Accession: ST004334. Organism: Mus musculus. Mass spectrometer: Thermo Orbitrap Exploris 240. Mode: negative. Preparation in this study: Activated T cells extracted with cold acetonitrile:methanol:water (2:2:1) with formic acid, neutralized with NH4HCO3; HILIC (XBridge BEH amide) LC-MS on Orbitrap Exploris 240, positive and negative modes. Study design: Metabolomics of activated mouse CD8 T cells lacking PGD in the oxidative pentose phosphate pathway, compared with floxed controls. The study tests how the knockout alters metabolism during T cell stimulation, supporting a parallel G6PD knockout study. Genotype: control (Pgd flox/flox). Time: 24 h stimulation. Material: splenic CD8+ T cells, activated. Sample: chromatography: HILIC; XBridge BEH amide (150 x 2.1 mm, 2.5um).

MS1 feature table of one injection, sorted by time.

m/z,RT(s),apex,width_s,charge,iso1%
199.170,546,1.7e5,290,-,-
143.108,546,6.9e4,273,-,-
213.186,546,4.9e4,220,-,-
260.023,546,3.7e4,29,-,-
271.956,546,3.2e4,52,-,-
132.868,547,4.3e5,9,-,-
115.077,547,8.5e4,83,-,-
170.833,547,5.9e4,49,-,-
101.061,547,4.2e4,85,-,-
190.010,548,1.2e5,53,1,6
212.018,548,5.4e4,44,-,-
207.976,548,4.5e4,26,-,-
158.046,548,3.6e4,19,-,-
129.092,548,3.1e4,100,-,-
134.865,549,4.3e5,15,-,-
112.986,549,3.9e5,28,-,-
136.863,549,1.1e5,52,-,-
132.868,551,4.1e5,14,-,-
102.020,551,2.9e5,12,1,3
281.112,553,4.8e4,41,-,-
132.030,554,3.6e5,25,1,3
255.982,554,1.2e5,50,-,-
272.013,554,3.9e4,52,-,-
295.974,554,3.6e4,46,-,-
154.947,556,2.9e4,47,-,-
151.061,558,4.0e5,8,-,-
280.104,558,6.9e4,22,1,11
194.906,558,3.8e4,45,-,-
123.902,559,3.8e5,31,-,-
179.038,559,7.8e4,96,-,-
119.017,560,2.4e5,43,-,-
172.958,560,1.6e5,46,-,-
211.082,560,3.2e4,17,-,-
384.114,560,2.8e4,27,-,-
148.044,561,3.1e5,7,-,-
212.091,561,2.6e5,22,1,7
125.900,561,2.2e5,16,-,-
170.080,561,7.4e4,47,-,-
283.164,561,4.3e4,24,1,12
256.059,565,3.7e4,21,-,-
